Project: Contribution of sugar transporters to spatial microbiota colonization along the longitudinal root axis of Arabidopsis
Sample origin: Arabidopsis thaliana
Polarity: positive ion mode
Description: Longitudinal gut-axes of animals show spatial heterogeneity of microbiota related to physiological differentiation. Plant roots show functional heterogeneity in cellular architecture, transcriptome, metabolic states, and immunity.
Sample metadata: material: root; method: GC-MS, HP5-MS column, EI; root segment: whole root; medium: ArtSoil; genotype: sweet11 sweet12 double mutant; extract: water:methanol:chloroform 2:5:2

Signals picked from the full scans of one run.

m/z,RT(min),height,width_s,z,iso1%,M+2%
413.0,15.13,1.7e3,2,1,40,-
461.0,15.14,1.0e4,2,1,40,-
401.0,15.14,8.1e3,2,1,36,-
459.0,15.14,3.7e3,2,1,45,-
206.0,15.14,1.6e3,4,-,-,-
534.9,15.14,1.7e3,1,1,28,-
189.0,15.17,2.5e3,2,-,-,-
243.0,15.17,2.0e3,2,-,-,-
271.1,15.17,1.7e3,2,1,27,-
361.1,15.17,6.6e3,2,1,32,21
204.1,15.17,4.5e3,2,-,-,-
129.0,15.17,3.4e3,2,-,-,-
332.1,15.17,2.4e3,2,-,-,-
169.0,15.17,2.0e3,2,-,-,-
319.1,15.17,1.9e3,3,-,-,-
157.0,15.17,1.7e3,2,-,-,-
170.0,15.17,1.5e3,2,-,-,-
331.1,15.24,1.5e3,4,-,-,-
246.1,15.28,2.5e3,2,1,24,-
292.1,15.32,1.8e3,2,-,-,-
333.1,15.33,1.9e3,3,-,-,-
319.1,15.33,2.7e3,2,-,-,-
129.0,15.33,7.4e3,2,-,-,-
103.0,15.33,6.5e3,2,-,-,-
305.1,15.33,3.2e3,2,-,-,-
221.0,15.33,2.5e3,5,-,-,-
169.0,15.33,2.2e3,2,-,-,-
143.0,15.33,2.0e3,3,-,-,-
133.0,15.34,5.6e3,3,-,-,-
189.0,15.34,5.6e3,2,-,-,-
361.2,15.34,5.5e3,2,1,22,18
117.0,15.34,4.1e3,3,-,-,-
157.0,15.34,3.0e3,2,-,-,-
243.1,15.34,2.9e3,2,-,-,-
231.0,15.34,2.7e3,2,-,-,-
203.1,15.34,2.4e3,2,-,-,-
271.1,15.34,1.8e3,2,-,-,-
332.1,15.34,1.8e3,2,-,-,-
190.0,15.34,1.7e3,2,-,-,-
89.0,15.34,1.5e3,3,-,-,-
291.1,15.34,1.9e3,2,-,-,-
291.1,15.39,2.4e3,2,-,-,-
201.1,15.43,2.2e3,5,-,-,-
218.0,15.43,1.8e3,2,-,-,-
219.0,15.43,1.5e3,2,-,-,-
217.1,15.44,4.1e3,2,-,-,-
161.0,15.44,2.3e3,2,-,-,-
237.1,15.44,5.2e3,2,1,24,10
333.1,15.44,3.1e3,1,1,33,23
129.0,15.44,3.0e3,3,-,-,-
175.0,15.44,2.7e3,2,-,-,-
423.2,15.44,2.0e3,1,1,37,25
193.0,15.44,1.8e3,2,-,-,-
277.1,15.44,1.7e3,2,-,-,-
382.2,15.44,1.6e3,2,1,39,-
348.2,15.44,2.9e3,2,1,30,18
447.1,15.48,2.4e3,2,1,42,26
311.2,15.49,1.6e3,2,-,-,-
204.0,15.51,4.2e3,2,-,-,-
101.0,15.52,2.4e3,3,-,-,-
117.1,15.53,1.2e4,2,1,15,-
116.0,15.53,6.9e3,2,-,-,-
161.0,15.53,3.1e3,2,-,-,-
361.2,15.53,2.9e3,2,1,35,-
160.1,15.54,2.5e3,2,-,-,-
286.2,15.54,1.1e4,2,1,30,8
305.1,15.55,1.0e4,2,-,-,-
157.0,15.55,3.2e3,2,-,-,-
229.1,15.55,2.5e3,2,-,-,-
291.1,15.55,1.8e3,2,-,-,-
205.1,15.55,1.4e4,2,1,22,-
103.0,15.55,7.4e3,3,1,15,-
306.1,15.55,4.0e3,2,-,-,-
433.1,15.55,3.4e3,2,1,36,-
277.1,15.55,3.3e3,2,-,-,-
359.1,15.55,3.3e3,2,1,38,-
331.1,15.55,2.3e3,2,1,33,-
333.1,15.56,9.5e3,2,1,28,17
189.0,15.56,4.4e3,2,-,-,-
191.0,15.56,3.8e3,4,-,-,-
307.1,15.56,3.4e3,2,-,-,-
435.2,15.56,2.3e3,2,1,32,23
297.1,15.58,2.8e3,2,1,25,-
221.0,15.58,1.3e4,2,1,24,18
295.1,15.58,7.4e3,2,1,30,-
270.2,15.58,4.7e3,1,-,-,-
355.0,15.58,2.1e3,2,-,-,-
281.0,15.59,5.8e3,2,1,32,-
369.1,15.59,3.4e3,1,1,39,28
84.1,15.63,1.4e4,2,-,-,-
125.1,15.63,5.0e3,2,-,-,-
100.0,15.63,2.6e3,3,-,-,-
297.2,15.63,1.8e3,2,-,-,-
231.1,15.63,1.7e3,2,-,-,-
61.0,15.63,1.4e4,2,1,8,8
105.0,15.63,1.3e4,2,-,-,-
89.0,15.63,1.2e4,1,-,-,-
109.1,15.63,1.2e4,2,-,-,-
85.1,15.63,1.1e4,2,-,-,-
99.0,15.63,1.1e4,2,-,-,-
227.1,15.63,1.0e4,2,1,22,-
173.1,15.63,9.3e3,1,-,-,-
215.1,15.63,9.1e3,2,-,-,-
188.1,15.63,8.9e3,2,-,-,-
112.1,15.63,8.8e3,2,-,-,-
70.1,15.63,8.5e3,2,-,-,-
213.1,15.63,8.2e3,2,1,19,-
93.0,15.63,8.0e3,2,-,-,-
157.1,15.63,7.7e3,1,1,20,-
135.0,15.63,7.5e3,2,1,16,29
199.1,15.63,7.2e3,2,-,-,-
283.2,15.63,7.1e3,2,1,29,-
115.0,15.63,6.7e3,2,-,-,-
107.0,15.63,6.3e3,2,-,-,-
327.3,15.63,6.3e3,2,-,-,-
121.1,15.63,6.1e3,2,1,13,-
96.1,15.63,6.1e3,2,-,-,-
195.1,15.63,5.5e3,2,-,-,-
174.1,15.63,5.5e3,2,-,-,-
68.1,15.63,5.5e3,2,-,-,-
154.1,15.63,5.3e3,2,-,-,-
230.1,15.63,5.2e3,2,-,-,-
126.0,15.63,5.2e3,2,-,-,-
82.1,15.63,5.2e3,2,-,-,-
255.2,15.63,5.1e3,1,1,29,-
91.0,15.63,4.3e3,2,-,-,-
86.0,15.63,4.2e3,2,-,-,-
123.1,15.63,4.1e3,2,-,-,-
182.1,15.63,3.9e3,2,-,-,-
139.1,15.63,3.4e3,2,-,-,-
216.1,15.63,3.4e3,2,-,-,-
140.1,15.63,3.3e3,2,-,-,-
113.0,15.63,3.2e3,2,-,-,-
153.1,15.63,3.0e3,1,-,-,-
110.0,15.63,2.7e3,2,-,-,-
141.0,15.63,2.4e3,2,-,-,-
167.0,15.63,2.4e3,2,-,-,-
106.0,15.63,2.4e3,2,-,-,-
168.1,15.63,2.2e3,2,-,-,-
238.2,15.63,2.1e3,1,-,-,-
196.1,15.63,2.1e3,2,-,-,-
200.1,15.63,2.0e3,2,-,-,-
163.0,15.63,1.9e3,2,-,-,-
94.1,15.63,1.9e3,1,-,-,-
181.1,15.63,1.9e3,2,-,-,-
124.0,15.63,1.6e3,2,-,-,-
177.0,15.63,1.5e3,2,-,-,-
299.2,15.64,1.3e4,2,1,21,9
241.1,15.64,7.4e3,2,1,24,-
101.0,15.64,6.3e3,2,-,-,-
87.0,15.64,4.4e3,2,-,-,-
311.2,15.64,4.2e3,2,-,-,-
209.1,15.64,3.2e3,2,-,-,-
155.0,15.64,3.0e3,2,-,-,-
189.0,15.64,2.8e3,2,-,-,-
80.0,15.64,2.3e3,2,-,-,-
88.0,15.64,2.3e3,2,-,-,-
90.0,15.64,2.2e3,2,-,-,-
102.0,15.64,1.7e3,2,-,-,-
142.0,15.64,1.6e3,3,-,-,-
282.2,15.70,4.0e3,2,-,-,-
238.1,15.70,1.8e3,2,-,-,-
169.0,15.70,1.5e3,1,-,-,-
292.1,15.70,3.1e3,2,-,-,-
205.0,15.70,2.5e3,4,-,-,-
319.1,15.70,2.4e3,4,1,32,-
217.1,15.71,5.1e3,3,-,-,-
305.1,15.71,3.3e3,2,1,35,-
333.1,15.71,3.1e3,2,1,28,-
201.1,15.73,2.1e3,2,1,24,-
206.0,15.73,3.3e3,2,-,-,-
234.0,15.74,9.9e3,2,1,22,10
264.0,15.74,5.7e3,2,1,22,7
249.0,15.74,1.7e3,2,1,22,23
204.1,15.74,6.3e3,2,-,-,-
220.1,15.74,1.5e3,3,-,-,-
203.1,15.75,1.5e3,2,-,-,-
350.1,15.75,1.5e3,2,1,36,-
335.1,15.76,2.3e3,2,1,27,-
146.1,15.76,1.8e3,4,-,-,-
144.0,15.79,1.7e3,2,-,-,-
218.0,15.79,1.5e3,2,-,-,-
143.0,15.80,2.2e3,2,-,-,-
128.0,15.87,1.7e3,2,-,-,-
221.0,15.88,2.6e3,2,-,-,-
156.0,15.88,2.7e3,2,-,-,-
354.1,15.88,2.5e3,1,1,32,16
333.1,15.93,1.6e3,2,-,-,-
116.0,15.93,1.5e3,3,-,-,-
374.1,15.94,2.3e3,2,-,-,-
101.0,15.94,2.0e3,3,-,-,-
171.0,15.94,1.7e3,3,-,-,-
173.0,15.94,1.6e3,3,-,-,-
259.1,15.94,1.4e4,2,1,25,14
189.0,15.94,9.1e3,2,1,20,-
100.0,15.94,5.3e3,3,-,-,-
243.1,15.94,2.9e3,2,-,-,-
359.1,15.95,2.7e3,3,-,-,-
258.1,16.00,2.4e3,2,-,-,-
383.1,16.01,1.6e3,2,1,42,26
217.1,16.02,2.6e3,4,-,-,-
187.0,16.02,2.4e3,2,-,-,-
218.1,16.05,1.1e4,2,1,23,14
308.1,16.05,4.5e3,2,-,-,-
146.1,16.05,2.2e3,2,-,-,-
309.1,16.05,1.8e3,2,1,35,-
338.1,16.06,1.8e3,2,-,-,-
110.0,16.10,1.5e3,2,-,-,-
320.0,16.11,1.8e3,2,-,-,-
204.0,16.13,1.5e3,3,-,-,-
441.2,16.24,3.6e3,2,1,43,27
456.2,16.24,3.6e3,1,-,-,-
157.0,16.24,2.0e3,2,-,-,-
161.0,16.24,1.9e3,2,-,-,-
133.0,16.24,1.2e4,2,-,-,-
129.0,16.24,1.2e4,2,-,-,-
103.0,16.24,9.5e3,2,1,13,-
291.1,16.24,7.7e3,2,-,-,-
393.2,16.24,5.5e3,2,1,41,22
434.2,16.24,5.0e3,2,-,-,-
293.1,16.24,4.5e3,2,1,27,-
292.1,16.24,3.2e3,2,-,-,-
130.0,16.24,3.0e3,5,-,-,-
189.1,16.24,3.0e3,2,-,-,-
143.0,16.24,2.8e3,2,-,-,-
243.0,16.24,2.3e3,2,-,-,-
190.0,16.24,2.2e3,2,-,-,-
177.0,16.24,2.2e3,2,-,-,-
72.0,16.24,2.1e3,2,-,-,-
231.0,16.24,1.7e3,2,-,-,-
134.9,16.24,1.6e3,3,-,-,-
320.1,16.25,1.2e4,2,1,27,7
432.2,16.25,1.1e4,2,-,-,-
433.2,16.25,1.0e4,2,-,-,-
367.2,16.25,9.6e3,2,1,33,-
205.0,16.25,6.9e3,3,-,-,-
507.2,16.25,4.5e3,2,1,50,30
206.1,16.25,2.7e3,3,-,-,-
435.2,16.25,2.6e3,2,1,21,-
230.1,16.25,2.1e3,2,-,-,-
419.1,16.25,1.9e3,2,1,43,22
457.1,16.25,1.9e3,2,-,-,-
203.0,16.25,1.8e3,2,-,-,-
304.1,16.25,1.6e3,2,-,-,-
267.0,16.26,1.1e4,2,1,27,15
369.1,16.26,4.4e3,3,1,41,27
463.0,16.26,2.0e3,2,1,39,-
295.1,16.27,1.4e4,2,1,32,21
401.0,16.27,1.1e4,2,1,39,-
327.0,16.27,9.0e3,2,1,32,22
325.0,16.27,7.0e3,1,1,33,-
461.0,16.27,5.5e3,2,1,49,-
399.0,16.27,5.5e3,2,1,36,-
505.1,16.27,5.5e3,2,1,35,-
535.0,16.27,3.9e3,2,1,55,-
339.0,16.27,3.8e3,2,1,37,-
403.0,16.27,3.6e3,2,1,26,19
279.0,16.27,3.5e3,1,-,-,-
489.1,16.27,3.5e3,2,-,-,-
145.0,16.27,3.0e3,2,-,-,-
475.0,16.27,2.9e3,2,1,35,-
248.9,16.27,2.4e3,2,1,20,-
250.9,16.27,2.4e3,2,1,30,-
384.9,16.27,2.3e3,2,1,42,-
578.2,16.27,2.0e3,2,-,-,-
537.0,16.27,1.9e3,2,1,38,-
490.1,16.27,1.9e3,2,-,-,-
87.0,16.27,1.7e3,3,-,-,-
519.0,16.27,1.6e3,2,1,48,-
491.0,16.27,1.6e3,2,1,36,-
577.2,16.27,3.2e3,2,-,-,-
458.9,16.27,2.3e3,2,1,42,-
533.0,16.27,1.6e3,2,-,-,-
579.2,16.27,1.6e3,1,1,47,26
131.0,16.29,1.1e4,4,-,-,-
327.2,16.36,5.2e3,2,1,27,13
132.0,16.36,3.2e3,2,-,-,-
145.0,16.36,2.1e3,1,-,-,-
117.0,16.36,5.3e3,2,-,-,-
129.0,16.36,2.3e3,3,-,-,-
221.0,16.38,2.4e3,2,-,-,-
205.0,16.44,5.0e3,2,1,24,-
327.3,16.44,1.4e4,2,1,30,9
319.1,16.44,8.1e3,2,1,36,19
103.0,16.44,3.9e3,3,-,-,-
97.0,16.44,2.2e3,2,-,-,-
83.0,16.44,1.8e3,2,-,-,-
217.1,16.44,4.0e3,2,-,-,-
89.0,16.44,1.8e3,2,-,-,-
357.0,16.47,1.6e3,3,1,26,22
290.1,16.48,2.4e3,2,1,26,-
204.0,16.55,1.9e3,3,-,-,-
221.1,16.56,3.9e3,2,1,23,-
155.0,16.59,3.0e3,2,-,-,-
139.0,16.59,2.6e3,2,-,-,-
111.0,16.59,1.9e3,2,-,-,-
157.1,16.59,6.2e3,2,1,16,10
126.0,16.59,5.0e3,2,-,-,-
97.0,16.59,3.0e3,2,-,-,-
229.1,16.59,1.9e3,2,-,-,-
83.0,16.59,1.8e3,2,-,-,-
205.0,16.64,2.5e3,4,-,-,-
319.1,16.64,4.2e3,2,1,33,-
295.1,16.68,4.3e3,2,-,-,-
222.1,16.68,2.9e3,1,-,-,-
296.0,16.68,1.7e3,2,-,-,-
221.1,16.68,1.0e4,2,-,-,-
369.1,16.68,3.4e3,2,1,34,24
281.0,16.69,4.8e3,4,1,29,21
83.0,16.69,2.3e3,3,-,-,-
157.1,16.70,8.6e3,2,1,13,11
126.1,16.70,7.1e3,2,-,-,-
139.1,16.70,4.6e3,2,1,15,-
155.1,16.70,4.3e3,2,-,-,-
229.1,16.70,3.2e3,2,1,27,-
111.0,16.70,2.9e3,2,-,-,-
143.0,16.70,2.1e3,2,-,-,-
231.1,16.70,2.0e3,2,-,-,-
247.1,16.70,1.7e3,2,-,-,-
97.1,16.70,3.8e3,3,-,-,-
125.0,16.70,1.9e3,2,-,-,-
201.1,16.70,1.5e3,2,-,-,-
218.0,16.75,1.8e3,4,-,-,-
221.0,16.78,4.6e3,2,-,-,-
201.1,16.86,2.9e3,2,-,-,-
96.1,16.86,1.2e4,2,-,-,-
82.1,16.86,1.0e4,2,-,-,-
109.1,16.86,9.4e3,2,-,-,-
150.1,16.86,9.2e3,2,-,-,-
135.1,16.86,8.7e3,1,-,-,-
80.1,16.86,8.1e3,2,-,-,-
121.1,16.86,7.7e3,2,-,-,-
97.1,16.86,7.6e3,2,-,-,-
68.1,16.86,7.6e3,2,-,-,-
110.1,16.86,7.5e3,2,-,-,-
178.1,16.86,7.5e3,1,-,-,-
83.1,16.86,7.5e3,2,-,-,-
93.1,16.86,6.9e3,2,-,-,-
94.1,16.86,6.5e3,2,-,-,-
136.1,16.86,6.2e3,2,-,-,-
123.1,16.86,6.2e3,2,-,-,-
107.1,16.86,6.1e3,2,-,-,-
220.2,16.86,5.8e3,1,-,-,-
108.1,16.86,5.2e3,2,-,-,-
155.1,16.86,4.8e3,2,-,-,-
124.1,16.86,4.6e3,2,-,-,-
139.1,16.86,4.4e3,1,-,-,-
122.1,16.86,4.3e3,2,-,-,-
111.1,16.86,4.1e3,2,-,-,-
163.1,16.86,3.4e3,2,-,-,-
173.0,16.86,3.4e3,2,-,-,-
151.1,16.86,3.3e3,2,-,-,-
138.1,16.86,3.2e3,2,-,-,-
159.0,16.86,3.1e3,1,-,-,-
61.0,16.86,2.3e3,2,-,-,-
165.0,16.86,2.2e3,2,-,-,-
409.1,16.86,2.2e3,2,1,31,-
177.1,16.86,2.1e3,2,-,-,-
125.0,16.86,2.0e3,1,-,-,-
120.0,16.86,2.0e3,2,-,-,-
234.2,16.86,2.0e3,2,-,-,-
213.1,16.86,1.8e3,2,-,-,-
156.0,16.86,1.8e3,2,-,-,-
215.1,16.86,1.8e3,2,-,-,-
192.0,16.86,1.7e3,2,-,-,-
157.1,16.87,9.9e3,2,1,16,-
164.1,16.87,5.1e3,2,-,-,-
137.0,16.87,3.9e3,2,-,-,-
229.1,16.87,3.9e3,2,1,26,-
187.1,16.87,3.2e3,2,-,-,-
352.3,16.87,2.6e3,1,1,23,-
179.1,16.87,2.6e3,2,-,-,-
152.1,16.87,2.2e3,3,-,-,-
118.0,16.87,2.2e3,6,-,-,-
71.0,16.87,1.9e3,6,-,-,-
166.1,16.87,1.7e3,4,-,-,-
70.0,16.87,1.7e3,6,-,-,-
183.0,16.87,1.5e3,6,-,-,-
99.0,16.87,1.8e3,6,-,-,-
199.1,16.89,3.8e3,5,-,-,-
222.2,16.89,3.6e3,2,-,-,-
185.0,16.89,2.9e3,6,-,-,-
354.3,16.89,1.7e3,2,-,-,-
132.0,16.89,4.9e3,6,-,-,-
98.0,16.89,4.1e3,2,-,-,-
264.2,16.89,3.8e3,2,1,28,-
84.0,16.89,3.8e3,5,-,-,-
180.1,16.89,2.4e3,2,-,-,-
160.1,16.91,3.1e3,2,-,-,-
203.0,16.91,1.8e3,2,-,-,-
67.1,16.92,1.4e4,2,-,-,-
149.1,16.92,1.3e4,2,-,-,-
107.1,16.92,1.2e4,2,-,-,-
133.0,16.92,7.4e3,3,-,-,-
122.1,16.92,7.1e3,1,-,-,-
173.1,16.92,4.8e3,2,-,-,-
150.1,16.92,4.3e3,1,-,-,-
159.1,16.92,3.0e3,2,-,-,-
146.0,16.92,2.6e3,6,-,-,-
218.1,16.92,2.6e3,3,-,-,-
